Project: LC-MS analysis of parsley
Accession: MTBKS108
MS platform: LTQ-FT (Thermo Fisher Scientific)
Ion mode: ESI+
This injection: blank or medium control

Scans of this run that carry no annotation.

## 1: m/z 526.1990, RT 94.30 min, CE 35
strong (>30%): 353.259 462.905 466.404 507.319
medium (5-30%): 193.063 227.000 236.279 240.011 253.089 339.094 350.667 372.082 410.811 411.845 434.423 437.311 465.522 468.350 477.090 479.220 481.383 509.382

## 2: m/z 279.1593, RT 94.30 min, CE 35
strong (>30%): 148.999 221.109 261.270
medium (5-30%): 93.038 111.124 124.147 137.066 166.164 166.973 179.082 180.085 190.967 201.192 202.974 219.030 223.203 233.181 235.053 236.263 237.230 243.240 250.296

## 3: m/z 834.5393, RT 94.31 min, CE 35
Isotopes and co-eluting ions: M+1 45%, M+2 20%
strong (>30%): 313.223 335.258 539.408 561.331 573.471 591.241 799.663 816.789 817.472
medium (5-30%): 317.395 393.378 430.139 507.087 534.561 627.433 690.963 721.347 774.404 776.784 781.303 788.095 798.950

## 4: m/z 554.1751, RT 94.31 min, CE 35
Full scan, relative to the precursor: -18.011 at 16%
strong (>30%): 493.331 535.472 536.348
medium (5-30%): 309.219 349.259 351.428 367.208 409.325 421.440 435.470 437.274 448.485 451.373 479.281 491.325 494.435 495.447 496.394 505.057 519.315 522.596 537.426

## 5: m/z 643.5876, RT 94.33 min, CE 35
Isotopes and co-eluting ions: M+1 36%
strong (>30%): 626.403 627.560
medium (5-30%): 211.227 359.420 363.442 412.371 427.141 430.226 433.340 437.244 445.241 507.391 544.635 582.563 583.433 584.683 585.510 586.358 591.161 595.047 602.926 609.051

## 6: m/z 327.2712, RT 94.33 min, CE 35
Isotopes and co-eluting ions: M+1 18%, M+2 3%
strong (>30%): 311.221
medium (5-30%): 137.091 174.855 181.045 183.060 251.092 253.028 255.133 297.147
weak (<5%): 130.959 154.892 188.995 192.832 202.838 215.115 229.174 239.080 241.172 283.062 293.217 295.263 309.938

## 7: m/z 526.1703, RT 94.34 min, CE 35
strong (>30%): 227.283 335.409 341.228 349.125 407.292 437.227 437.904 465.407 466.840 467.458 480.384 507.329 508.302 509.220
medium (5-30%): 293.143 294.168 309.139 353.195 396.336 468.980 479.651 495.311

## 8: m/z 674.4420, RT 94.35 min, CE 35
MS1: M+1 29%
strong (>30%): 614.375 616.430 655.517 656.600
medium (5-30%): 347.314 385.365 395.297 412.355 413.179 444.470 454.151 461.826 474.387 521.005 531.310 543.747 585.237 600.321 615.474 620.414 628.752 630.754

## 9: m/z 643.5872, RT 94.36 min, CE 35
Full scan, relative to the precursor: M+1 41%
strong (>30%): 425.055 555.504 569.245 583.526 625.433
medium (5-30%): 295.103 325.296 339.197 395.093 397.248 411.428 439.464 479.701 481.306 513.273 541.365 565.295 585.372 589.948 607.664 608.704 626.069

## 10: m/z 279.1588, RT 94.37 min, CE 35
strong (>30%): 148.943 204.850 221.198 261.210
medium (5-30%): 109.101 109.915 123.959 137.937 193.067 207.068 223.149 233.074 243.282 250.246 260.288
weak (<5%): 94.983 123.081 161.195 209.206 219.207 237.298 251.174

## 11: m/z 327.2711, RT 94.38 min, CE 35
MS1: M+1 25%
strong (>30%): 311.176
medium (5-30%): 136.920 176.951 181.097 183.039 197.193 250.943 252.998 255.142 269.230 297.335 312.006
weak (<5%): 122.957 144.074 175.005 200.980 215.199 229.146 288.021 293.207 301.260 309.301

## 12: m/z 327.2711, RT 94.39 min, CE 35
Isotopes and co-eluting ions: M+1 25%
strong (>30%): 310.157
medium (5-30%): 214.189 250.289
weak (<5%): 111.105 129.069 129.974 141.040 142.990 155.115 170.138 228.137 248.929 268.188 279.283 282.261 292.327 296.843 311.232

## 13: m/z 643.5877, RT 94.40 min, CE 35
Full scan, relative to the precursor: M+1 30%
strong (>30%): 511.074 526.825 555.314 585.515 607.459 625.294 626.272
medium (5-30%): 267.006 341.264 349.235 367.316 471.021 501.442 539.468 541.604 544.078 557.540 581.544 583.253 597.435 599.496 600.655

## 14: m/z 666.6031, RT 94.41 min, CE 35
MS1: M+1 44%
strong (>30%): 311.328 465.177 479.224 579.371 607.430 649.532
medium (5-30%): 251.135 367.275 379.265 403.353 419.270 423.228 445.387 464.450 473.036 519.417 535.298 537.197 549.469 593.352 647.976 650.677

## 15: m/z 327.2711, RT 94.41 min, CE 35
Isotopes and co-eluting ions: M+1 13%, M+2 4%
strong (>30%): 255.223 311.315
medium (5-30%): 131.084 137.024 181.037 183.018 197.018 239.176 251.021 253.032 283.300 287.984 293.204 297.191
weak (<5%): 143.022 175.153 215.182 252.217 271.144 307.177 309.155 312.316

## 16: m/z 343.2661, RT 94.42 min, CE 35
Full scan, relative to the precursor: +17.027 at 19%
strong (>30%): 325.195
weak (<5%): 109.057 123.085 211.102 249.295 255.219 269.190 297.227 307.163 326.321

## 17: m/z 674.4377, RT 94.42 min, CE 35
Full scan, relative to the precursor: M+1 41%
strong (>30%): 502.449 528.471 549.378 613.570 614.618 621.485 655.436 656.513
medium (5-30%): 289.293 331.355 354.651 366.157 414.266 510.145 574.973 585.523 615.678 628.560 630.351 637.766 638.860 644.298

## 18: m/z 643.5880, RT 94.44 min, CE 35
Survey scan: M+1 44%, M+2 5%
strong (>30%): 625.377
medium (5-30%): 245.977 296.764 331.356 339.128 381.269 411.278 415.742 435.499 453.458 485.190 495.433 501.569 511.320 555.400 565.031 569.064 583.374 585.485 595.525 607.455 626.501

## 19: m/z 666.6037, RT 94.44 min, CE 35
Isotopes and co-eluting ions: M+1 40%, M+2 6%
strong (>30%): 607.430 649.425
medium (5-30%): 225.111 251.154 317.196 377.313 395.430 401.324 421.467 423.254 435.385 437.182 452.242 499.179 521.362 537.222 551.488 579.394 593.123 609.477 631.005 633.297

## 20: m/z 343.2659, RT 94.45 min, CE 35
strong (>30%): 325.181
weak (<5%): 109.045 123.120 137.088 151.040 174.934 249.315 255.080 269.194 297.140 301.247 307.163 326.128

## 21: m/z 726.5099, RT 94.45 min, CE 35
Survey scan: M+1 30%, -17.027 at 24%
strong (>30%): 597.512 666.982 707.730 708.522 709.262
medium (5-30%): 335.376 348.846 352.250 383.371 439.427 454.087 455.501 456.278 463.310 464.568 479.327 584.334 598.283 672.597 679.959 680.586 694.481

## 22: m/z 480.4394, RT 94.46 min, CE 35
strong (>30%): 419.481 420.163 422.383 462.466 463.215
medium (5-30%): 165.025 207.025 264.158 279.128 280.223 285.318 309.178 337.321 362.406 363.255 367.376 381.979 393.358 421.193 423.089 434.317 450.199

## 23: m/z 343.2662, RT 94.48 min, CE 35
strong (>30%): 325.357
medium (5-30%): 255.130 307.216
weak (<5%): 108.962 123.034 161.102 175.047 211.220 247.313 249.152 269.115 296.141 297.336

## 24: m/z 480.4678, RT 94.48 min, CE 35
strong (>30%): 391.863 420.346 462.336 463.438
medium (5-30%): 237.156 278.234 289.129 295.011 297.064 306.184 334.194 348.831 379.288 380.241 412.015 419.007 421.237 423.225 424.300 437.176 445.257 464.081

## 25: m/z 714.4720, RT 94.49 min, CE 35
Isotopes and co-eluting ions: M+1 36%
strong (>30%): 668.393 678.537 695.703 696.637
medium (5-30%): 297.218 325.078 415.239 467.404 468.650 500.491 502.587 517.735 526.381 527.184 625.620 629.484 654.463 655.417 664.344 665.734 697.656 698.723

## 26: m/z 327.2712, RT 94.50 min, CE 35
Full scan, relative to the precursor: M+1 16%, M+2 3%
strong (>30%): 310.257
medium (5-30%): 214.074 228.072 250.260 292.228
weak (<5%): 129.087 129.938 143.085 169.959 200.032 249.208 268.150 281.714 282.340 297.189 311.228

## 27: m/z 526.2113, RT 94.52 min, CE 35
strong (>30%): 291.145 327.318 393.475 466.468 467.216 507.471 508.555 509.259
medium (5-30%): 323.293 326.016 339.266 348.942 353.247 356.263 368.341 450.529 463.190 464.357 465.331 477.442 480.153 484.998

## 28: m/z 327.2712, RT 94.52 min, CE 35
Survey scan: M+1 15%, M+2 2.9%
strong (>30%): 310.204
medium (5-30%): 250.285 282.307
weak (<5%): 144.921 213.054 213.971 228.100 297.135 311.125

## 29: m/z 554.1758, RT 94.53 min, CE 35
strong (>30%): 309.267 365.205 407.370 451.174 479.336 493.216 494.337 535.254 536.487
medium (5-30%): 323.069 341.394 353.343 381.202 383.466 437.667 495.228 498.197 505.278 509.503 517.221 518.488 537.240

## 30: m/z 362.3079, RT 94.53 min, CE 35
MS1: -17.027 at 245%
strong (>30%): 344.139 345.063
medium (5-30%): 114.894 118.978 121.879 123.901 138.935 185.106 201.007 287.979 293.969 299.109 316.275 327.184 331.207 334.388
weak (<5%): 122.900 151.084 181.029 262.328 295.206 315.186
